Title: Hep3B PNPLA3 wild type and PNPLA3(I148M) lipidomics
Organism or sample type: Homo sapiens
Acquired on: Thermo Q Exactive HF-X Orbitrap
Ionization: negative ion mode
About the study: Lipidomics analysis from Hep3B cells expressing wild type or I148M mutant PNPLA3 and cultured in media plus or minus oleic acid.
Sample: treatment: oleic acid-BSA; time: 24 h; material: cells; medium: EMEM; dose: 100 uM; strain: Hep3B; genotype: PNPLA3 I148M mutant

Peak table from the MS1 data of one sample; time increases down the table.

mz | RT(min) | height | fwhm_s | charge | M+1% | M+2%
227.092 | 10.84 | 6.2e4 | 12 | - | - | -
220.970 | 10.84 | 5.7e4 | 5 | - | - | -
735.582 | 10.85 | 1.9e5 | 12 | 1 | 58 | -
232.986 | 10.85 | 1.5e5 | 8 | - | - | -
297.162 | 10.85 | 1.3e5 | 15 | - | - | -
822.530 | 10.85 | 1.2e5 | 11 | - | - | -
1026.253 | 10.85 | 8.2e4 | 13 | 1 | 80 | -
529.237 | 10.85 | 5.2e4 | 5 | - | - | -
734.536 | 10.87 | 1.7e5 | 4 | - | - | -
830.599 | 10.87 | 1.5e5 | 4 | 1 | 57 | -
606.511 | 10.87 | 1.1e5 | 6 | - | - | -
1465.075 | 10.87 | 9.5e4 | 7 | 1 | 79 | -
944.564 | 10.88 | 2.3e5 | 11 | - | - | -
843.593 | 10.88 | 2.1e5 | 5 | - | - | -
769.571 | 10.88 | 1.9e5 | 12 | 1 | 44 | -
811.582 | 10.88 | 1.4e5 | 4 | - | - | -
1469.040 | 10.88 | 1.4e5 | 7 | - | - | -
779.641 | 10.88 | 8.7e4 | 7 | - | - | -
1583.109 | 10.88 | 7.5e4 | 4 | - | - | -
749.609 | 10.88 | 6.3e4 | 6 | - | - | -
674.498 | 10.90 | 1.3e5 | 4 | - | - | -
236.105 | 10.90 | 8.6e4 | 8 | - | - | -
1595.089 | 10.90 | 6.8e4 | 6 | - | - | -
481.332 | 10.91 | 2.1e5 | 24 | - | - | -
886.507 | 10.91 | 8.3e4 | 10 | - | - | -
527.338 | 10.91 | 7.1e4 | 6 | - | - | -
248.973 | 10.92 | 1.7e5 | 30 | - | - | -
898.483 | 10.92 | 1.7e5 | 6 | - | - | -
214.135 | 10.92 | 1.4e5 | 30 | - | - | -
945.566 | 10.92 | 1.2e5 | 9 | - | - | -
1468.038 | 10.92 | 1.1e5 | 7 | - | - | -
767.520 | 10.92 | 6.0e4 | 8 | - | - | -
713.561 | 10.94 | 2.4e5 | 11 | 1 | 45 | -
711.653 | 10.94 | 1.4e5 | 11 | - | - | -
691.510 | 10.94 | 1.4e5 | 26 | - | - | -
892.466 | 10.94 | 1.3e5 | 6 | - | - | -
795.634 | 10.94 | 9.2e4 | 8 | - | - | -
1479.111 | 10.94 | 8.0e4 | 5 | - | - | -
1621.104 | 10.94 | 7.2e4 | 7 | - | - | -
221.154 | 10.94 | 7.1e4 | 10 | - | - | -
841.571 | 10.96 | 1.6e5 | 15 | 1 | 57 | -
1552.036 | 10.96 | 1.5e5 | 5 | 1 | 143 | -
820.523 | 10.96 | 8.7e4 | 11 | - | - | -
1494.053 | 10.97 | 2.8e5 | 9 | 1 | 93 | 48
838.560 | 10.97 | 2.3e5 | 12 | - | - | -
1518.108 | 10.97 | 9.1e4 | 5 | - | - | -
924.499 | 10.98 | 2.9e5 | 8 | 1 | 56 | -
662.477 | 10.98 | 2.1e5 | 8 | - | - | -
1491.089 | 10.98 | 1.6e5 | 9 | 1 | 74 | -
1482.074 | 10.98 | 1.1e5 | 11 | 1 | 104 | -
782.111 | 11.00 | 2.2e5 | 8 | - | - | -
795.016 | 11.00 | 2.0e5 | 8 | - | - | -
685.482 | 11.00 | 2.0e5 | 11 | - | - | -
302.829 | 11.00 | 1.2e5 | 12 | - | - | -
796.034 | 11.00 | 1.1e5 | 7 | - | - | -
735.498 | 11.00 | 9.6e4 | 10 | - | - | -
1620.099 | 11.00 | 9.0e4 | 8 | - | - | -
783.100 | 11.00 | 8.5e4 | 6 | - | - | -
294.179 | 11.00 | 8.2e4 | 7 | - | - | -
212.979 | 11.01 | 2.7e5 | 29 | - | - | -
1082.684 | 11.01 | 2.0e5 | 6 | 1 | 58 | -
902.509 | 11.01 | 1.5e5 | 6 | 1 | 67 | -
839.564 | 11.01 | 1.4e5 | 10 | - | - | -
1588.053 | 11.01 | 1.3e5 | 4 | 1 | 145 | -
986.466 | 11.01 | 9.5e4 | 7 | - | - | -
766.518 | 11.01 | 9.1e4 | 10 | - | - | -
788.106 | 11.03 | 2.6e5 | 6 | 3 | 195 | -
495.479 | 11.03 | 6.8e4 | 18 | - | - | -
1546.083 | 11.04 | 2.0e5 | 9 | 1 | 109 | -
743.596 | 11.04 | 1.2e5 | 12 | - | - | -
686.483 | 11.04 | 9.7e4 | 20 | - | - | -
1570.083 | 11.06 | 1.8e5 | 5 | 1 | 127 | -
906.503 | 11.10 | 2.2e5 | 15 | 1 | 58 | -
840.575 | 11.10 | 1.8e5 | 8 | - | - | -
453.431 | 11.10 | 1.6e5 | 26 | - | - | -
455.411 | 11.10 | 1.1e5 | 11 | - | - | -
776.954 | 11.12 | 2.4e5 | 11 | - | - | -
761.534 | 11.13 | 2.5e5 | 7 | - | - | -
1608.123 | 11.13 | 2.2e5 | 7 | 1 | 105 | -
928.606 | 11.13 | 1.6e5 | 6 | - | - | -
761.579 | 11.13 | 1.5e5 | 11 | - | - | -
932.519 | 11.13 | 1.3e5 | 9 | - | - | -
825.564 | 11.13 | 1.3e5 | 9 | - | - | -
826.132 | 11.13 | 1.2e5 | 4 | 3 | 228 | -
827.007 | 11.13 | 1.2e5 | 7 | - | - | -
206.640 | 11.13 | 8.9e4 | 5 | - | - | -
206.645 | 11.13 | 7.6e4 | 4 | - | - | -
782.534 | 11.15 | 2.7e5 | 9 | - | - | -
776.158 | 11.15 | 2.1e5 | 11 | 1 | 57 | -
759.539 | 11.15 | 2.1e5 | 5 | - | - | -
782.888 | 11.16 | 2.3e5 | 8 | - | - | -
770.277 | 11.16 | 2.2e5 | 11 | - | - | -
302.833 | 11.16 | 1.3e5 | 14 | - | - | -
783.906 | 11.16 | 1.2e5 | 7 | - | - | -
819.675 | 11.16 | 1.1e5 | 3 | - | - | -
467.447 | 11.18 | 1.3e5 | 15 | - | - | -
794.536 | 11.18 | 1.1e5 | 8 | - | - | -
873.550 | 11.19 | 2.5e5 | 6 | 1 | 60 | -
1634.136 | 11.19 | 1.8e5 | 7 | 1 | 85 | -
937.582 | 11.19 | 1.8e5 | 4 | - | - | -
1653.116 | 11.19 | 1.4e5 | 4 | - | - | -
872.555 | 11.22 | 1.9e5 | 13 | - | - | -
200.645 | 11.22 | 1.4e5 | 7 | - | - | -
802.152 | 11.23 | 1.7e5 | 9 | - | - | -
1660.156 | 11.23 | 1.7e5 | 5 | 1 | 79 | -
793.560 | 11.25 | 2.7e5 | 5 | - | - | -
1670.127 | 11.25 | 2.0e5 | 6 | - | - | -
222.878 | 11.25 | 1.6e5 | 22 | - | - | -
1592.088 | 11.26 | 1.4e5 | 5 | - | - | -
690.565 | 11.26 | 1.3e5 | 8 | - | - | -
215.388 | 11.26 | 1.2e5 | 4 | - | - | -
802.649 | 11.28 | 3.4e5 | 12 | - | - | -
921.567 | 11.28 | 3.2e5 | 10 | - | - | -
735.501 | 11.28 | 2.3e5 | 11 | - | - | -
200.640 | 11.28 | 1.5e5 | 14 | - | - | -
711.497 | 11.28 | 1.4e5 | 6 | - | - | -
1470.052 | 11.29 | 3.2e5 | 5 | 1 | 75 | 93
1546.084 | 11.29 | 2.8e5 | 8 | 1 | 109 | -
806.573 | 11.29 | 2.5e5 | 18 | - | - | -
1601.061 | 11.29 | 2.3e5 | 6 | 1 | 115 | -
809.229 | 11.29 | 1.8e5 | 17 | - | - | -
1479.023 | 11.29 | 1.8e5 | 3 | - | - | -
411.385 | 11.29 | 1.2e5 | 8 | - | - | -
689.561 | 11.31 | 3.1e5 | 10 | - | - | -
1562.127 | 11.31 | 2.7e5 | 11 | - | - | -
1572.099 | 11.35 | 2.8e5 | 6 | 1 | 103 | -
1618.098 | 11.37 | 2.8e5 | 8 | - | - | -
1625.062 | 11.37 | 2.8e5 | 4 | 1 | 90 | -
1527.044 | 11.37 | 2.2e5 | 8 | - | - | -
221.394 | 11.38 | 3.3e5 | 8 | - | - | -
747.616 | 11.38 | 3.0e5 | 10 | - | - | -
764.153 | 11.38 | 2.9e5 | 9 | 1 | 51 | -
221.644 | 11.38 | 2.2e5 | 5 | - | - | -
339.200 | 11.38 | 1.6e5 | 12 | - | - | -
1015.508 | 11.39 | 3.3e5 | 5 | - | - | -
735.581 | 11.39 | 2.0e5 | 24 | - | - | -
1673.074 | 11.41 | 3.3e5 | 7 | 1 | 126 | -
1526.039 | 11.41 | 2.8e5 | 9 | - | - | -
221.638 | 11.41 | 2.5e5 | 5 | - | - | -
302.831 | 11.41 | 2.3e5 | 13 | - | - | -
852.529 | 11.41 | 2.2e5 | 10 | - | - | -
894.482 | 11.42 | 3.4e5 | 11 | 1 | 57 | -
325.184 | 11.42 | 2.9e5 | 8 | - | - | -
1481.041 | 11.42 | 2.2e5 | 5 | - | - | -
481.332 | 11.42 | 2.2e5 | 25 | - | - | -
232.931 | 11.44 | 2.8e5 | 8 | - | - | -
1669.125 | 11.44 | 2.5e5 | 9 | - | - | -
701.585 | 11.44 | 2.2e5 | 9 | - | - | -
734.500 | 11.45 | 1.7e5 | 5 | - | - | -
299.919 | 11.47 | 3.1e5 | 10 | - | - | -
1480.038 | 11.47 | 2.2e5 | 12 | - | - | -
1560.119 | 11.47 | 1.6e5 | 11 | 1 | 122 | -
1299.779 | 11.48 | 2.7e5 | 5 | - | - | -
1571.107 | 11.48 | 2.1e5 | 9 | 1 | 104 | -
763.600 | 11.48 | 1.8e5 | 10 | - | - | -
769.561 | 11.49 | 2.7e5 | 16 | - | - | -
1544.089 | 11.49 | 2.5e5 | 11 | 1 | 77 | -
249.978 | 11.49 | 2.0e5 | 11 | - | - | -
815.506 | 11.49 | 1.4e5 | 5 | - | - | -
920.564 | 11.49 | 1.2e5 | 33 | - | - | -
1586.136 | 11.51 | 2.5e5 | 12 | 1 | 94 | -
814.562 | 11.51 | 1.6e5 | 7 | - | - | -
872.555 | 11.51 | 1.2e5 | 9 | - | - | -
1506.071 | 11.51 | 1.1e5 | 4 | - | - | -
207.144 | 11.51 | 6.5e4 | 8 | - | - | -
858.527 | 11.52 | 2.3e5 | 6 | - | - | -
958.534 | 11.52 | 1.6e5 | 8 | - | - | -
1612.148 | 11.52 | 1.5e5 | 11 | 1 | 91 | -
819.552 | 11.52 | 1.3e5 | 4 | - | - | -
938.536 | 11.52 | 1.0e5 | 13 | - | - | -
455.411 | 11.52 | 9.8e4 | 38 | - | - | -
200.640 | 11.52 | 7.1e4 | 5 | - | - | -
854.514 | 11.54 | 1.8e5 | 15 | - | - | -
1592.087 | 11.54 | 8.4e4 | 10 | - | - | -
775.598 | 11.55 | 2.2e5 | 11 | 1 | 41 | -
834.568 | 11.55 | 1.5e5 | 11 | - | - | -
964.551 | 11.55 | 1.4e5 | 9 | 1 | 53 | -
835.571 | 11.55 | 1.4e5 | 14 | - | - | -
701.558 | 11.55 | 1.1e5 | 9 | - | - | -
829.018 | 11.55 | 1.1e5 | 8 | - | - | -
877.580 | 11.55 | 7.2e4 | 8 | - | - | -
407.169 | 11.57 | 7.0e4 | 10 | - | - | -
297.153 | 11.57 | 6.9e4 | 57 | - | - | -
776.592 | 11.57 | 6.2e4 | 7 | - | - | -
1499.087 | 11.58 | 1.6e5 | 12 | - | - | -
594.511 | 11.58 | 1.2e5 | 11 | - | - | -
1568.087 | 11.58 | 1.1e5 | 10 | - | - | -
1531.089 | 11.58 | 9.2e4 | 8 | 1 | 86 | -
1558.109 | 11.58 | 8.6e4 | 6 | - | - | -
662.499 | 11.58 | 6.2e4 | 7 | - | - | -
219.878 | 11.60 | 7.4e4 | 10 | - | - | -
1525.105 | 11.61 | 2.2e5 | 6 | - | - | -
736.583 | 11.61 | 1.0e5 | 32 | - | - | -
1528.055 | 11.61 | 9.3e4 | 6 | - | - | -
859.588 | 11.61 | 8.0e4 | 7 | - | - | -
727.602 | 11.61 | 5.4e4 | 13 | - | - | -
210.969 | 11.61 | 4.8e4 | 12 | - | - | -
1515.062 | 11.63 | 1.2e5 | 4 | 1 | 105 | -
900.500 | 11.63 | 1.1e5 | 10 | - | - | -
1569.091 | 11.63 | 7.3e4 | 5 | - | - | -
297.162 | 11.63 | 7.0e4 | 8 | - | - | -
744.597 | 11.63 | 5.3e4 | 7 | - | - | -
878.514 | 11.64 | 1.7e5 | 11 | - | - | -
860.585 | 11.64 | 1.7e5 | 13 | - | - | -
1595.107 | 11.64 | 1.4e5 | 7 | 1 | 75 | -
770.572 | 11.64 | 1.1e5 | 13 | - | - | -
938.472 | 11.64 | 8.6e4 | 7 | - | - | -
812.581 | 11.64 | 8.3e4 | 9 | - | - | -
280.983 | 11.64 | 5.2e4 | 19 | - | - | -
1504.044 | 11.64 | 4.9e4 | 6 | - | - | -
681.615 | 11.64 | 4.6e4 | 6 | - | - | -
777.634 | 11.66 | 2.6e5 | 62 | - | - | -
870.483 | 11.66 | 2.0e5 | 16 | 1 | 59 | -
1482.052 | 11.66 | 1.8e5 | 5 | 1 | 85 | 36
1552.057 | 11.66 | 1.5e5 | 9 | - | - | -
734.687 | 11.66 | 1.1e5 | 3 | - | - | -
715.613 | 11.66 | 8.1e4 | 8 | - | - | -
824.487 | 11.66 | 7.9e4 | 8 | - | - | -
815.647 | 11.66 | 6.3e4 | 9 | - | - | -
864.577 | 11.67 | 2.6e5 | 14 | - | - | -
876.500 | 11.67 | 2.4e5 | 11 | 1 | 43 | -
439.416 | 11.67 | 1.9e5 | 34 | 1 | 30 | -
740.162 | 11.67 | 1.0e5 | 5 | - | - | -
721.585 | 11.67 | 4.3e4 | 7 | - | - | -
726.509 | 11.69 | 1.8e5 | 7 | 1 | 46 | -
858.527 | 11.69 | 1.2e5 | 5 | 1 | 71 | -
814.501 | 11.69 | 1.2e5 | 6 | 1 | 59 | -
203.060 | 11.70 | 7.2e4 | 56 | - | - | -
509.493 | 11.70 | 4.2e4 | 7 | - | - | -
1493.128 | 11.72 | 9.6e4 | 16 | 1 | 77 | -
207.088 | 11.73 | 5.0e4 | 11 | - | - | -
804.208 | 11.76 | 1.4e5 | 7 | - | - | -
791.083 | 11.76 | 1.2e5 | 10 | - | - | -
1563.132 | 11.76 | 9.4e4 | 18 | 1 | 84 | -
344.979 | 11.76 | 8.2e4 | 49 | - | - | -
233.930 | 11.76 | 6.7e4 | 15 | - | - | -
239.092 | 11.76 | 5.7e4 | 36 | - | - | -
1555.168 | 11.78 | 1.6e5 | 6 | 1 | 67 | -
734.536 | 11.78 | 1.4e5 | 9 | - | - | -
1517.143 | 11.78 | 1.1e5 | 6 | 1 | 82 | -
409.311 | 11.78 | 5.2e4 | 13 | - | - | -
935.587 | 11.78 | 3.8e4 | 8 | - | - | -
1529.144 | 11.79 | 1.0e5 | 7 | - | - | -
995.550 | 11.79 | 7.1e4 | 15 | - | - | -
1550.211 | 11.80 | 3.1e5 | 10 | 1 | 94 | 53
927.564 | 11.80 | 2.0e5 | 11 | - | - | -
798.012 | 11.80 | 1.5e5 | 6 | - | - | -
795.590 | 11.80 | 1.2e5 | 17 | - | - | -
898.571 | 11.80 | 1.0e5 | 4 | - | - | -
426.404 | 11.80 | 6.5e4 | 40 | - | - | -
798.188 | 11.80 | 5.9e4 | 11 | - | - | -
1581.180 | 11.82 | 1.4e5 | 11 | 1 | 93 | 55
797.177 | 11.82 | 1.1e5 | 7 | 3 | 157 | -
1001.567 | 11.82 | 7.3e4 | 11 | - | - | -
920.517 | 11.82 | 7.2e4 | 10 | - | - | -
216.879 | 11.82 | 6.5e4 | 9 | - | - | -
780.533 | 11.82 | 6.2e4 | 11 | - | - | -
499.436 | 11.82 | 5.1e4 | 13 | - | - | -
933.580 | 11.83 | 2.5e5 | 13 | 1 | 51 | -
787.572 | 11.83 | 1.1e5 | 11 | - | - | -
1539.133 | 11.83 | 7.8e4 | 9 | 1 | 76 | -
859.552 | 11.85 | 2.5e5 | 13 | - | - | -
1543.165 | 11.85 | 1.8e5 | 11 | 1 | 116 | 48
904.608 | 11.85 | 9.7e4 | 14 | - | - | -
881.565 | 11.85 | 9.6e4 | 11 | - | - | -
1611.149 | 11.85 | 8.1e4 | 10 | - | - | -
676.492 | 11.85 | 5.9e4 | 8 | - | - | -
1561.117 | 11.85 | 5.7e4 | 5 | 1 | 92 | -
912.589 | 11.85 | 4.5e4 | 5 | - | - | -
650.498 | 11.86 | 1.7e5 | 7 | 1 | 46 | -
899.567 | 11.86 | 1.5e5 | 8 | 1 | 45 | -
582.510 | 11.88 | 2.0e5 | 9 | 1 | 36 | -
1050.697 | 11.88 | 8.0e4 | 4 | - | - | -
796.641 | 11.88 | 4.8e4 | 7 | - | - | -
1574.130 | 11.89 | 9.3e4 | 21 | 1 | 88 | -
1122.718 | 11.89 | 7.9e4 | 9 | - | - | -
852.625 | 11.89 | 7.2e4 | 13 | - | - | -
807.551 | 11.91 | 6.3e4 | 12 | - | - | -
224.880 | 11.91 | 3.7e4 | 6 | - | - | -
708.546 | 11.92 | 2.9e5 | 6 | - | - | -
787.599 | 11.92 | 7.8e4 | 7 | - | - | -
845.532 | 11.92 | 4.1e4 | 5 | - | - | -
210.969 | 11.92 | 4.1e4 | 12 | - | - | -
1099.272 | 11.94 | 1.3e5 | 12 | 1 | 91 | 80
851.628 | 11.94 | 1.0e5 | 9 | - | - | -
527.467 | 11.94 | 7.9e4 | 44 | - | - | -
869.554 | 11.94 | 6.3e4 | 7 | - | - | -
239.059 | 11.94 | 4.1e4 | 5 | - | - | -
922.580 | 11.95 | 2.5e5 | 20 | - | - | -
770.496 | 11.95 | 8.5e4 | 11 | - | - | -
757.559 | 11.95 | 8.2e4 | 17 | - | - | -
770.573 | 11.95 | 7.3e4 | 11 | - | - | -
990.567 | 11.95 | 6.9e4 | 8 | - | - | -
741.488 | 11.95 | 6.4e4 | 9 | - | - | -
313.239 | 11.95 | 5.1e4 | 9 | - | - | -
1586.132 | 11.95 | 4.8e4 | 5 | - | - | -
1562.125 | 11.97 | 5.9e4 | 11 | - | - | -
425.400 | 11.98 | 1.6e5 | 63 | - | - | -
778.637 | 11.98 | 1.3e5 | 42 | - | - | -
862.598 | 11.98 | 7.8e4 | 24 | - | - | -
294.179 | 11.98 | 7.0e4 | 40 | - | - | -
1511.090 | 11.98 | 6.9e4 | 7 | 1 | 140 | 102
285.207 | 11.98 | 4.3e4 | 8 | - | - | -
857.602 | 11.99 | 2.2e5 | 17 | - | - | -
923.583 | 11.99 | 1.4e5 | 12 | - | - | -
794.572 | 11.99 | 1.3e5 | 18 | - | - | -
1537.111 | 11.99 | 8.0e4 | 19 | 1 | 95 | -
1517.129 | 11.99 | 6.8e4 | 9 | 1 | 79 | -
271.228 | 11.99 | 6.4e4 | 10 | - | - | -
831.647 | 11.99 | 6.1e4 | 28 | - | - | -
1549.113 | 11.99 | 5.6e4 | 9 | 1 | 85 | -
232.931 | 11.99 | 3.6e4 | 10 | - | - | -
955.553 | 12.01 | 3.3e5 | 7 | 1 | 52 | 25
900.498 | 12.01 | 1.1e5 | 7 | 1 | 58 | -
894.482 | 12.01 | 1.0e5 | 8 | - | - | -
742.632 | 12.01 | 9.4e4 | 24 | - | - | -
764.131 | 12.01 | 7.1e4 | 4 | - | - | -
1017.523 | 12.01 | 7.0e4 | 6 | - | - | -
937.582 | 12.01 | 5.8e4 | 3 | - | - | -
523.510 | 12.01 | 4.0e4 | 7 | - | - | -
672.498 | 12.02 | 1.2e5 | 21 | 1 | 39 | -
1654.104 | 12.02 | 8.9e4 | 4 | 1 | 83 | -
711.654 | 12.02 | 4.3e4 | 4 | - | - | -
819.587 | 12.04 | 2.5e5 | 18 | 1 | 29 | -
762.600 | 12.04 | 2.5e5 | 31 | - | - | -
798.522 | 12.04 | 8.4e4 | 15 | - | - | -
1536.103 | 12.04 | 7.8e4 | 16 | - | - | -
1023.541 | 12.04 | 7.8e4 | 7 | - | - | -
482.336 | 12.04 | 6.4e4 | 25 | - | - | -
1524.101 | 12.04 | 6.3e4 | 17 | - | - | -
884.565 | 12.05 | 3.0e5 | 22 | - | - | -
760.551 | 12.05 | 2.3e5 | 24 | - | - | -
226.966 | 12.05 | 7.1e4 | 38 | - | - | -
1532.073 | 12.05 | 6.3e4 | 10 | 1 | 111 | -
216.879 | 12.05 | 5.4e4 | 5 | - | - | -
297.162 | 12.05 | 5.4e4 | 31 | - | - | -
219.878 | 12.05 | 5.0e4 | 38 | - | - | -
766.139 | 12.05 | 4.8e4 | 6 | - | - | -
836.583 | 12.07 | 3.2e5 | 17 | 1 | 49 | -
736.550 | 12.07 | 9.7e4 | 16 | - | - | -
766.924 | 12.07 | 6.3e4 | 6 | - | - | -
902.514 | 12.08 | 1.7e5 | 7 | 1 | 45 | -
1539.118 | 12.08 | 7.9e4 | 5 | - | - | -
265.148 | 12.08 | 5.8e4 | 12 | - | - | -
1535.091 | 12.08 | 5.1e4 | 4 | - | - | -
796.512 | 12.10 | 2.8e5 | 15 | 1 | 60 | -
756.555 | 12.10 | 1.8e5 | 14 | - | - | -
896.498 | 12.10 | 1.5e5 | 7 | 1 | 41 | -
952.551 | 12.10 | 7.7e4 | 31 | - | - | -
850.504 | 12.10 | 7.5e4 | 4 | - | - | -
214.135 | 12.11 | 1.5e5 | 67 | - | - | -
715.612 | 12.11 | 8.2e4 | 31 | - | - | -
868.598 | 12.11 | 7.9e4 | 11 | - | - | -
908.564 | 12.11 | 6.4e4 | 16 | - | - | -
774.638 | 12.11 | 5.7e4 | 17 | - | - | -
886.558 | 12.11 | 5.6e4 | 14 | - | - | -
473.282 | 12.12 | 1.7e5 | 24 | - | - | -
751.536 | 12.12 | 1.4e5 | 11 | - | - | -
864.499 | 12.12 | 1.1e5 | 12 | - | - | -
761.553 | 12.12 | 1.1e5 | 10 | - | - | -
702.587 | 12.12 | 9.7e4 | 17 | - | - | -
829.534 | 12.12 | 6.1e4 | 11 | - | - | -
871.550 | 12.12 | 5.9e4 | 6 | - | - | -
1148.731 | 12.12 | 5.7e4 | 4 | - | - | -
486.997 | 12.12 | 5.6e4 | 11 | - | - | -
566.516 | 12.14 | 1.2e5 | 7 | - | - | -
846.527 | 12.14 | 9.3e4 | 10 | - | - | -
302.829 | 12.14 | 6.4e4 | 8 | - | - | -
866.508 | 12.14 | 6.0e4 | 5 | - | - | -
621.521 | 12.14 | 4.9e4 | 3 | - | - | -
297.243 | 12.14 | 4.4e4 | 16 | - | - | -
782.496 | 12.14 | 3.8e4 | 18 | - | - | -
825.634 | 12.15 | 3.1e5 | 10 | 1 | 59 | -
668.548 | 12.15 | 2.7e5 | 9 | 1 | 42 | -
214.493 | 12.15 | 1.6e5 | 9 | - | - | -
582.768 | 12.15 | 1.0e5 | 8 | - | - | -
440.419 | 12.15 | 7.8e4 | 32 | - | - | -
858.484 | 12.15 | 7.7e4 | 11 | - | - | -
956.487 | 12.15 | 7.0e4 | 5 | - | - | -
786.566 | 12.15 | 6.5e4 | 12 | - | - | -
743.634 | 12.15 | 6.1e4 | 32 | - | - | -
650.802 | 12.15 | 5.8e4 | 8 | - | - | -
236.930 | 12.15 | 5.4e4 | 26 | - | - | -
717.611 | 12.15 | 4.5e4 | 21 | - | - | -
299.259 | 12.15 | 3.7e4 | 15 | - | - | -
696.488 | 12.17 | 2.6e5 | 8 | 1 | 56 | -
888.499 | 12.17 | 1.5e5 | 6 | 1 | 50 | -
882.483 | 12.17 | 1.1e5 | 7 | - | - | -
608.507 | 12.17 | 8.7e4 | 5 | - | - | -
586.629 | 12.17 | 7.7e4 | 7 | - | - | -
578.435 | 12.17 | 7.4e4 | 5 | - | - | -
841.626 | 12.17 | 6.4e4 | 21 | - | - | -
271.228 | 12.17 | 5.3e4 | 11 | - | - | -
655.362 | 12.17 | 5.3e4 | 5 | - | - | -
626.537 | 12.17 | 4.8e4 | 6 | - | - | -
248.953 | 12.17 | 3.9e4 | 5 | - | - | -
861.551 | 12.18 | 1.8e5 | 8 | - | - | -
816.521 | 12.18 | 1.1e5 | 6 | 1 | 44 | -
737.678 | 12.18 | 1.1e5 | 8 | 1 | 60 | -
509.494 | 12.18 | 7.8e4 | 24 | - | - | -
